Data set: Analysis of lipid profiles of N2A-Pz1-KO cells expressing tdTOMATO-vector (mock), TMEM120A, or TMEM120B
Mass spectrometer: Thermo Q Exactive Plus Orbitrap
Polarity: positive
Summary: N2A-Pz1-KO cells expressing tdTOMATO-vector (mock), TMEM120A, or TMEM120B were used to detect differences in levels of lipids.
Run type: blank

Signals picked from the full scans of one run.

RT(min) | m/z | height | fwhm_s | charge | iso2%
12.18 | 851.250 | 6.9e5 | 11 | 1 | 44
12.18 | 494.565 | 2.0e5 | 14 | - | -
12.18 | 426.449 | 1.7e5 | 12 | 1 | -
12.18 | 364.233 | 8.0e4 | 290 | - | -
12.18 | 353.341 | 7.4e4 | 17 | 1 | -
12.19 | 393.369 | 1.1e5 | 12 | 1 | -
12.20 | 675.675 | 3.2e5 | 9 | 1 | 13
12.20 | 321.315 | 1.7e5 | 12 | 1 | -
12.20 | 854.246 | 1.2e5 | 11 | 1 | -
12.20 | 698.661 | 8.5e4 | 8 | 1 | -
12.20 | 878.281 | 6.4e4 | 10 | - | -
12.21 | 360.323 | 6.5e6 | 12 | 1 | -
12.21 | 383.399 | 2.2e6 | 12 | 1 | 4
12.21 | 541.429 | 1.0e6 | 12 | - | -
12.21 | 850.250 | 9.3e5 | 11 | - | -
12.21 | 425.446 | 5.7e5 | 12 | - | -
12.21 | 369.383 | 3.7e5 | 12 | - | -
12.21 | 397.415 | 1.2e5 | 12 | - | -
12.21 | 920.328 | 7.1e4 | 8 | 1 | 46
12.22 | 338.341 | 2.1e7 | 12 | 1 | 3
12.22 | 396.394 | 7.7e4 | 7 | - | -
12.22 | 373.273 | 6.9e4 | 19 | 1 | -
12.22 | 321.239 | 6.5e4 | 16 | - | -
12.23 | 411.430 | 1.9e5 | 11 | - | -
12.23 | 362.330 | 1.8e5 | 11 | - | -
12.23 | 330.246 | 1.0e5 | 10 | - | -
12.23 | 370.387 | 1.0e5 | 11 | - | -
12.25 | 411.245 | 1.4e5 | 12 | - | -
12.25 | 474.378 | 1.3e5 | 12 | - | -
12.26 | 488.394 | 7.4e5 | 12 | 1 | 6
12.26 | 329.242 | 4.7e5 | 11 | - | -
12.26 | 516.425 | 2.2e5 | 12 | - | -
12.26 | 716.228 | 1.3e5 | 12 | 1 | 40
12.26 | 459.276 | 6.3e4 | 9 | - | -
12.27 | 466.321 | 2.7e5 | 11 | - | -
12.28 | 544.457 | 3.4e5 | 15 | 1 | 8
12.29 | 530.441 | 9.8e5 | 12 | 1 | -
12.29 | 517.429 | 7.5e4 | 10 | - | -
12.30 | 460.363 | 5.7e6 | 12 | 1 | 4
12.30 | 465.318 | 1.0e6 | 12 | - | -
12.30 | 367.356 | 1.2e5 | 15 | 1 | -
12.30 | 384.383 | 8.8e4 | 15 | 1 | -
12.30 | 454.461 | 6.0e4 | 16 | - | -
12.31 | 383.315 | 1.5e5 | 13 | - | -
12.35 | 532.447 | 6.0e4 | 10 | - | -
12.39 | 340.328 | 7.6e4 | 10 | - | -
12.41 | 379.318 | 2.2e5 | 12 | 1 | -
12.41 | 450.357 | 7.6e4 | 26 | 1 | -
12.42 | 339.325 | 3.1e5 | 11 | - | -
12.43 | 441.297 | 8.7e5 | 22 | 1 | 5
12.43 | 465.376 | 1.8e5 | 22 | 1 | -
12.44 | 522.442 | 1.1e5 | 23 | - | -
12.45 | 419.315 | 4.4e6 | 22 | 1 | -
12.45 | 506.420 | 2.1e6 | 22 | 1 | 6
12.45 | 369.336 | 1.2e5 | 13 | 1 | -
12.45 | 409.328 | 9.7e4 | 11 | - | -
12.46 | 520.435 | 1.7e6 | 23 | - | -
12.46 | 464.373 | 5.7e5 | 23 | - | -
12.47 | 686.181 | 7.3e4 | 15 | - | -
12.49 | 521.439 | 6.0e5 | 22 | - | -
12.49 | 479.371 | 8.8e4 | 14 | 1 | -
12.53 | 478.367 | 2.3e5 | 15 | - | -
12.55 | 626.215 | 1.8e5 | 10 | - | -
12.57 | 628.211 | 6.1e4 | 10 | 1 | -
12.58 | 924.269 | 7.1e5 | 11 | 1 | 70
12.58 | 393.333 | 4.2e5 | 11 | 1 | 3
12.59 | 627.215 | 7.7e4 | 10 | - | -
12.60 | 353.341 | 7.9e5 | 11 | 1 | -
12.61 | 388.378 | 7.7e4 | 12 | - | -
12.62 | 522.597 | 5.5e5 | 15 | 1 | -
12.63 | 431.178 | 3.3e5 | 12 | 1 | 5
12.63 | 433.330 | 2.9e5 | 18 | - | -
12.63 | 416.409 | 1.1e5 | 12 | 1 | -
12.64 | 399.346 | 1.7e5 | 25 | 1 | -
12.64 | 430.389 | 6.3e4 | 27 | - | -
12.65 | 408.310 | 6.4e4 | 13 | 1 | -
12.66 | 421.328 | 8.4e4 | 15 | - | -
12.67 | 434.334 | 8.2e4 | 19 | - | -
12.70 | 790.247 | 1.0e5 | 11 | - | -
12.74 | 791.248 | 7.3e4 | 10 | 1 | -
12.76 | 501.389 | 6.5e4 | 11 | - | -
12.81 | 801.552 | 1.3e5 | 12 | 1 | 17
12.81 | 362.339 | 1.2e5 | 12 | - | -
12.81 | 340.357 | 5.4e5 | 13 | 1 | 3
12.81 | 638.433 | 1.4e5 | 11 | 1 | -
12.81 | 551.328 | 1.2e5 | 11 | 1 | 10
12.82 | 652.448 | 1.7e5 | 11 | 1 | 12
12.87 | 366.373 | 4.1e5 | 12 | 1 | -
12.87 | 388.354 | 1.0e5 | 12 | 1 | -
12.89 | 411.430 | 6.3e4 | 13 | 1 | -
12.91 | 998.288 | 6.0e5 | 11 | 1 | 79
12.92 | 554.441 | 1.1e6 | 11 | 1 | -
12.92 | 760.200 | 6.5e4 | 13 | 1 | 46
12.93 | 568.456 | 1.6e6 | 11 | 1 | 7
12.93 | 514.483 | 2.8e5 | 12 | - | -
12.93 | 528.498 | 2.0e5 | 12 | - | -
12.93 | 462.146 | 6.2e4 | 11 | - | -
12.94 | 449.360 | 1.3e5 | 12 | 1 | -
12.94 | 556.448 | 7.4e4 | 10 | - | -
12.95 | 427.378 | 3.6e5 | 14 | 1 | -
12.96 | 529.502 | 7.1e4 | 12 | - | -
12.97 | 700.233 | 1.1e5 | 12 | 1 | -
12.97 | 412.414 | 1.1e5 | 16 | 1 | -
12.97 | 515.486 | 9.7e4 | 12 | - | -
12.98 | 444.404 | 3.6e5 | 14 | 1 | -
12.98 | 435.417 | 1.3e5 | 12 | 1 | -
12.99 | 395.388 | 6.0e4 | 25 | - | -
13.00 | 531.407 | 8.5e4 | 13 | 1 | -
13.04 | 550.628 | 6.0e5 | 15 | 1 | -
13.05 | 548.467 | 1.2e6 | 13 | - | -
13.05 | 469.328 | 4.4e5 | 13 | 1 | 5
13.05 | 550.474 | 8.4e4 | 12 | - | -
13.05 | 426.430 | 6.5e4 | 16 | - | -
13.06 | 534.451 | 1.4e6 | 13 | 1 | -
13.06 | 398.341 | 1.1e5 | 32 | - | -
13.07 | 447.346 | 2.6e6 | 13 | 1 | -
13.07 | 526.483 | 8.8e4 | 21 | - | -
13.07 | 552.635 | 6.1e4 | 12 | - | -
13.08 | 381.372 | 1.2e5 | 13 | 1 | -
13.08 | 536.458 | 9.7e4 | 13 | - | -
13.08 | 865.266 | 6.8e4 | 11 | - | -
13.09 | 549.470 | 4.4e5 | 13 | - | -
13.09 | 425.362 | 3.8e5 | 18 | 1 | -
13.09 | 496.508 | 6.1e4 | 17 | 1 | -
13.10 | 512.467 | 1.5e5 | 19 | 1 | -
13.10 | 737.603 | 6.7e4 | 12 | 1 | -
13.10 | 866.264 | 6.1e4 | 9 | 1 | -
13.12 | 864.266 | 1.0e5 | 11 | - | -
13.13 | 383.351 | 8.9e4 | 12 | 1 | -
13.16 | 357.336 | 9.3e4 | 11 | 1 | -
13.19 | 1072.307 | 5.0e5 | 11 | 1 | 92
13.37 | 774.252 | 7.1e4 | 11 | - | -
13.38 | 938.285 | 7.2e4 | 11 | 1 | 64
13.39 | 479.372 | 7.1e4 | 15 | 1 | -
13.41 | 536.165 | 2.8e5 | 10 | 1 | 24
13.41 | 368.388 | 1.2e5 | 12 | - | -
13.42 | 1151.322 | 7.9e4 | 10 | 1 | 20
13.44 | 1146.326 | 4.0e5 | 10 | 1 | 100
13.57 | 582.472 | 5.7e5 | 11 | 1 | 6
13.63 | 477.464 | 6.6e4 | 15 | - | -
13.64 | 454.461 | 7.8e4 | 17 | 1 | -
13.64 | 1012.304 | 6.0e4 | 11 | 1 | 87
13.64 | 409.404 | 8.2e4 | 13 | 1 | -
13.66 | 423.419 | 6.0e4 | 15 | 1 | -
13.69 | 468.477 | 6.6e4 | 16 | - | -
13.73 | 451.451 | 6.0e4 | 17 | 1 | -
13.78 | 610.184 | 8.7e5 | 11 | 1 | 31
13.83 | 492.441 | 1.2e5 | 12 | - | -
13.87 | 765.634 | 6.6e4 | 17 | 1 | -
13.88 | 475.378 | 7.1e4 | 11 | 1 | -
13.91 | 638.655 | 2.5e5 | 11 | - | -
13.91 | 625.643 | 9.2e4 | 11 | 1 | -
13.91 | 559.517 | 6.9e4 | 12 | - | -
13.92 | 538.538 | 1.6e5 | 13 | 1 | -
13.92 | 422.399 | 6.9e4 | 11 | 1 | -
13.94 | 639.659 | 1.1e5 | 12 | - | -
13.96 | 624.639 | 2.1e5 | 13 | - | -
13.96 | 537.535 | 4.0e5 | 14 | - | -
13.96 | 489.393 | 2.1e5 | 12 | 1 | -
14.02 | 676.587 | 7.3e4 | 11 | 1 | -
14.02 | 529.461 | 4.0e5 | 12 | - | -
14.03 | 690.602 | 5.9e4 | 11 | 1 | -
14.04 | 684.202 | 1.0e6 | 11 | 1 | 38
14.06 | 530.464 | 1.6e5 | 12 | - | -
14.07 | 710.517 | 6.3e4 | 12 | - | -
14.08 | 694.495 | 6.1e4 | 11 | - | -
14.09 | 766.579 | 6.7e5 | 12 | 1 | -
14.09 | 685.434 | 3.3e5 | 12 | 1 | 13
14.09 | 736.542 | 2.6e5 | 12 | 1 | 14
14.09 | 624.235 | 1.6e5 | 11 | 1 | 33
14.09 | 666.462 | 9.0e4 | 10 | - | -
14.10 | 663.453 | 4.5e6 | 12 | - | -
14.10 | 514.555 | 7.3e4 | 13 | 1 | -
14.11 | 750.557 | 3.8e6 | 12 | 1 | 14
14.12 | 764.573 | 4.5e6 | 12 | 1 | -
14.12 | 680.479 | 1.1e6 | 12 | 1 | 12
14.12 | 708.510 | 5.1e5 | 12 | 1 | -
14.13 | 664.456 | 2.2e6 | 12 | 1 | -
14.14 | 753.567 | 1.1e5 | 11 | - | -
14.14 | 558.509 | 7.3e4 | 13 | - | -
14.15 | 519.511 | 7.6e4 | 15 | - | -
14.16 | 465.466 | 8.3e4 | 12 | 1 | -
14.17 | 496.508 | 1.0e5 | 15 | - | -
14.22 | 532.439 | 6.1e4 | 10 | - | -
14.22 | 500.467 | 5.9e4 | 17 | - | -
14.23 | 768.226 | 1.0e5 | 9 | 2 | -
14.24 | 762.216 | 9.0e4 | 11 | 1 | -
14.26 | 767.226 | 6.7e4 | 9 | 2 | -
14.26 | 483.440 | 6.1e4 | 15 | - | -
14.28 | 758.221 | 1.0e6 | 11 | 1 | 48
14.28 | 728.603 | 6.1e4 | 27 | - | -
14.30 | 666.686 | 2.4e5 | 12 | 1 | -
14.31 | 653.674 | 1.0e5 | 11 | 1 | -
14.31 | 587.546 | 7.6e4 | 22 | - | -
14.32 | 565.566 | 4.9e5 | 12 | 1 | -
14.32 | 572.524 | 7.2e4 | 13 | 1 | -
14.34 | 804.736 | 1.1e5 | 10 | 2 | -
14.34 | 714.587 | 6.4e4 | 18 | 1 | -
14.34 | 652.671 | 2.1e5 | 11 | - | -
14.35 | 698.254 | 4.0e5 | 11 | 1 | 35
14.35 | 806.235 | 7.7e4 | 10 | - | -
14.36 | 804.235 | 6.9e4 | 8 | - | -
14.38 | 558.433 | 7.6e4 | 17 | - | -
14.41 | 574.446 | 7.0e4 | 11 | 1 | -
14.45 | 832.240 | 8.1e5 | 11 | 1 | 58
14.46 | 841.745 | 1.2e5 | 11 | 2 | -
14.48 | 841.245 | 7.1e4 | 10 | - | -
14.49 | 843.743 | 6.0e4 | 9 | 2 | -
14.50 | 756.634 | 9.4e4 | 17 | 1 | -
14.50 | 591.495 | 6.8e4 | 11 | 1 | -
14.52 | 879.254 | 1.5e5 | 10 | 2 | -
14.52 | 600.519 | 6.3e4 | 14 | - | -
14.53 | 773.273 | 1.2e5 | 12 | - | -
14.53 | 572.449 | 6.8e4 | 17 | 1 | -
14.53 | 551.503 | 7.5e4 | 10 | - | -
14.53 | 878.254 | 7.2e4 | 10 | 2 | -
14.54 | 586.540 | 1.8e5 | 13 | - | -
14.54 | 880.253 | 1.2e5 | 10 | 2 | -
14.56 | 772.273 | 1.9e5 | 10 | - | -
14.56 | 774.270 | 8.8e4 | 11 | 1 | -
14.58 | 908.257 | 3.2e5 | 10 | 1 | 28
14.61 | 906.258 | 4.8e5 | 11 | 1 | -
14.61 | 915.263 | 6.8e4 | 9 | 2 | -
14.63 | 538.555 | 7.5e4 | 15 | - | -
14.66 | 593.597 | 1.7e5 | 12 | 1 | -
14.66 | 552.571 | 6.0e4 | 17 | 1 | -
14.68 | 680.702 | 6.0e4 | 11 | 1 | -
14.69 | 847.292 | 6.4e4 | 10 | 1 | -
14.69 | 952.273 | 6.3e4 | 8 | 2 | -
14.70 | 694.718 | 8.1e4 | 13 | - | -
14.71 | 595.512 | 6.7e4 | 11 | - | -
14.72 | 576.534 | 1.9e6 | 12 | 1 | 8
14.72 | 562.518 | 2.5e5 | 11 | 1 | -
14.72 | 604.565 | 1.8e5 | 11 | 1 | -
14.72 | 953.273 | 1.3e5 | 10 | 2 | -
14.72 | 419.351 | 2.8e5 | 11 | 1 | 6
14.72 | 980.277 | 2.3e5 | 12 | 1 | 98
14.72 | 532.480 | 1.6e5 | 10 | - | -
14.72 | 590.550 | 1.3e5 | 10 | - | -
14.72 | 589.529 | 7.1e4 | 12 | 1 | -
14.72 | 846.291 | 6.6e4 | 10 | - | -
14.72 | 622.539 | 6.1e4 | 12 | 1 | -
14.72 | 591.509 | 5.9e4 | 12 | - | -
14.73 | 548.503 | 1.8e7 | 12 | 1 | 8
14.73 | 475.414 | 1.1e6 | 12 | 1 | -
14.73 | 650.004 | 9.3e4 | 598 | - | -
14.73 | 463.487 | 6.2e4 | 18 | - | -
14.74 | 553.458 | 1.3e6 | 12 | 1 | 8
14.75 | 531.477 | 3.8e5 | 10 | - | -
14.75 | 618.581 | 3.7e5 | 11 | 1 | 11
14.75 | 551.513 | 2.0e5 | 11 | - | -
14.76 | 990.782 | 1.2e5 | 11 | 2 | -
14.76 | 992.281 | 6.8e4 | 9 | 2 | -
14.77 | 594.508 | 1.8e5 | 11 | - | -
14.77 | 477.421 | 6.2e4 | 12 | - | -
14.78 | 646.010 | 6.3e4 | 522 | - | -
14.79 | 1026.792 | 9.0e4 | 10 | 2 | -
14.79 | 784.665 | 7.7e4 | 15 | 1 | -
14.79 | 619.526 | 9.5e4 | 11 | 1 | -
14.79 | 991.781 | 8.5e4 | 11 | - | -
14.80 | 990.282 | 1.2e5 | 12 | - | -
14.80 | 564.498 | 1.0e5 | 11 | - | -
14.81 | 530.464 | 6.0e5 | 13 | - | -
14.81 | 551.443 | 1.2e5 | 12 | - | -
14.82 | 614.571 | 3.3e5 | 12 | - | -
14.82 | 1029.290 | 6.5e4 | 10 | 1 | -
14.84 | 529.461 | 1.5e6 | 13 | - | -
14.84 | 628.550 | 1.9e5 | 12 | 1 | 10
14.84 | 579.534 | 1.1e5 | 12 | - | -
14.85 | 1054.296 | 1.2e5 | 11 | 1 | -
14.85 | 531.468 | 1.0e5 | 12 | - | -
14.85 | 574.518 | 7.7e4 | 12 | 1 | -
14.85 | 1057.294 | 7.0e4 | 9 | 1 | -
14.85 | 615.574 | 1.4e5 | 12 | - | -
14.87 | 1056.294 | 9.7e4 | 10 | - | -
14.87 | 598.649 | 6.0e4 | 13 | - | -
14.88 | 1064.801 | 1.2e5 | 10 | 2 | -
14.89 | 1102.310 | 1.0e5 | 10 | - | -
14.91 | 1103.309 | 6.0e4 | 9 | - | -
14.92 | 580.602 | 7.4e4 | 15 | 1 | -
14.93 | 679.430 | 2.4e5 | 11 | 1 | -
14.93 | 1101.810 | 1.0e5 | 11 | 1 | 35
14.93 | 1129.315 | 7.2e4 | 11 | - | -
14.94 | 1139.319 | 9.2e4 | 10 | 2 | -
14.97 | 1128.314 | 6.6e4 | 9 | - | -
14.98 | 1174.830 | 6.1e4 | 11 | 2 | -
15.04 | 705.500 | 7.0e4 | 10 | 1 | -
15.04 | 548.467 | 9.2e4 | 147 | 1 | -
15.04 | 1176.829 | 7.3e4 | 11 | 1 | -
15.05 | 647.557 | 1.0e5 | 11 | - | -
15.07 | 607.565 | 1.3e5 | 12 | - | -
15.08 | 642.602 | 4.2e5 | 12 | 1 | 10
15.08 | 806.620 | 6.8e4 | 13 | - | -
15.09 | 409.237 | 1.1e5 | 479 | - | -
15.11 | 657.585 | 1.6e5 | 11 | - | -
15.11 | 608.569 | 6.1e4 | 12 | 1 | -
15.14 | 656.581 | 3.7e5 | 11 | - | -
15.18 | 653.999 | 1.1e5 | 479 | - | -
15.23 | 722.607 | 8.2e4 | 11 | 1 | -
15.23 | 647.458 | 3.3e5 | 11 | - | -
15.26 | 648.461 | 1.4e5 | 11 | 1 | -
15.30 | 536.957 | 1.1e5 | 443 | - | -
15.35 | 684.613 | 2.6e5 | 12 | 1 | 12
15.35 | 594.943 | 2.3e5 | 521 | - | -
15.36 | 566.623 | 7.1e4 | 12 | 1 | -
15.40 | 593.942 | 7.9e5 | 552 | - | -
15.41 | 565.910 | 8.0e5 | 480 | - | -
15.41 | 591.946 | 1.5e5 | 514 | - | -
15.42 | 564.988 | 1.1e5 | 451 | - | -
15.46 | 563.915 | 1.5e5 | 467 | - | -
15.55 | 712.644 | 1.0e5 | 12 | 1 | -
15.56 | 621.973 | 1.3e5 | 542 | - | -
15.59 | 533.884 | 2.2e5 | 487 | - | -
15.59 | 735.627 | 9.1e4 | 12 | 1 | 17
15.68 | 608.670 | 6.8e4 | 12 | 1 | -
15.81 | 740.675 | 1.1e5 | 12 | - | -
15.88 | 550.555 | 1.8e5 | 11 | 1 | -
15.99 | 650.717 | 7.3e4 | 15 | 1 | -
16.00 | 780.707 | 6.1e4 | 12 | 1 | -
16.01 | 564.571 | 6.3e4 | 12 | 1 | -
16.04 | 806.722 | 6.1e4 | 12 | 1 | -
16.05 | 566.912 | 2.1e5 | 469 | 1 | -
16.05 | 768.707 | 1.5e5 | 12 | 1 | 13
16.11 | 1055.899 | 8.8e4 | 13 | 1 | 35
16.13 | 794.722 | 1.0e5 | 12 | 1 | -
16.13 | 552.571 | 8.7e4 | 12 | 1 | -
16.18 | 578.587 | 1.2e5 | 12 | 1 | -
16.19 | 820.738 | 9.7e4 | 14 | 1 | 15
16.21 | 782.722 | 1.1e5 | 13 | 1 | 16
16.27 | 808.738 | 1.0e5 | 12 | 1 | -
16.34 | 834.754 | 7.4e4 | 13 | - | -
16.37 | 796.738 | 2.2e5 | 12 | 1 | 14
16.42 | 822.754 | 1.3e5 | 12 | - | -
16.47 | 823.757 | 7.7e4 | 12 | - | -
16.50 | 848.769 | 9.4e4 | 12 | 1 | -
16.51 | 811.757 | 8.8e4 | 13 | 1 | -
16.53 | 606.618 | 7.8e4 | 12 | 1 | -
16.54 | 810.754 | 1.4e5 | 14 | - | -
16.55 | 625.968 | 1.4e5 | 465 | - | -
16.61 | 836.769 | 8.5e4 | 13 | 1 | -
16.62 | 515.424 | 1.5e5 | 351 | - | -
16.70 | 455.387 | 7.4e4 | 379 | - | -
16.70 | 824.769 | 2.2e5 | 12 | 1 | 19
16.77 | 850.785 | 8.2e4 | 13 | 1 | -
16.84 | 876.801 | 7.6e4 | 13 | 1 | -
16.87 | 902.816 | 9.1e4 | 13 | 1 | -
16.88 | 838.785 | 8.1e4 | 14 | 1 | -
16.89 | 529.439 | 1.0e5 | 340 | - | -
17.08 | 853.804 | 7.0e4 | 12 | - | -
17.10 | 852.801 | 1.2e5 | 12 | - | -
17.23 | 360.323 | 2.3e5 | 44 | - | -
17.25 | 501.408 | 1.4e5 | 381 | - | -
17.33 | 487.392 | 7.9e4 | 347 | - | -
17.46 | 880.832 | 7.7e4 | 12 | - | -
17.50 | 369.351 | 1.5e5 | 17 | - | -
17.68 | 360.323 | 2.3e5 | 33 | - | -
17.78 | 311.126 | 6.1e4 | 494 | - | -
17.88 | 360.323 | 2.3e5 | 2 | - | -
18.11 | 357.147 | 7.2e4 | 495 | - | -
18.81 | 371.162 | 6.2e4 | 490 | - | -
18.91 | 360.323 | 2.6e5 | 82 | - | -
20.72 | 597.936 | 2.4e5 | 426 | - | -
21.06 | 537.878 | 1.9e5 | 421 | - | -
21.22 | 555.889 | 7.2e4 | 398 | - | -
21.24 | 393.297 | 8.6e4 | 310 | - | -
21.57 | 595.941 | 7.3e4 | 441 | - | -
21.62 | 360.323 | 2.9e5 | 171 | - | -
21.78 | 307.099 | 9.0e4 | 363 | 1 | -
22.03 | 517.212 | 6.2e4 | 17 | - | -
22.06 | 331.209 | 8.2e4 | 275 | - | -
22.07 | 516.208 | 2.4e5 | 18 | - | -
22.07 | 521.164 | 7.6e4 | 18 | 1 | -
22.13 | 384.207 | 9.7e4 | 288 | - | -
22.16 | 365.136 | 1.7e5 | 245 | - | -
22.17 | 435.979 | 6.4e4 | 12 | - | -
22.19 | 337.104 | 1.6e5 | 259 | - | -
22.19 | 353.976 | 6.4e4 | 13 | - | -
22.19 | 365.106 | 1.4e5 | 15 | - | -
22.19 | 408.960 | 6.0e4 | 12 | 1 | 33
22.22 | 360.150 | 1.1e5 | 16 | 1 | -
22.23 | 399.178 | 1.1e5 | 13 | - | -
22.24 | 433.005 | 4.0e5 | 9 | 1 | 2
22.24 | 597.011 | 1.0e5 | 8 | 1 | -
22.25 | 351.002 | 5.2e5 | 10 | 1 | 2
22.25 | 515.008 | 2.5e5 | 9 | 1 | -
22.28 | 329.007 | 1.5e5 | 20 | 1 | 13
22.32 | 353.223 | 7.5e4 | 14 | - | -
22.61 | 404.993 | 1.1e5 | 28 | 1 | 17
22.64 | 322.990 | 1.8e5 | 24 | - | -
22.64 | 341.001 | 7.5e4 | 24 | 1 | 16
22.66 | 301.044 | 1.3e5 | 23 | 1 | 3
22.67 | 361.102 | 9.0e4 | 22 | 1 | 16
22.68 | 480.979 | 6.6e4 | 21 | 1 | -
22.70 | 319.055 | 1.2e5 | 29 | 1 | -
22.74 | 377.079 | 7.6e4 | 33 | 1 | -
22.75 | 496.957 | 1.7e5 | 30 | - | -
22.77 | 414.954 | 1.2e5 | 30 | 1 | 4
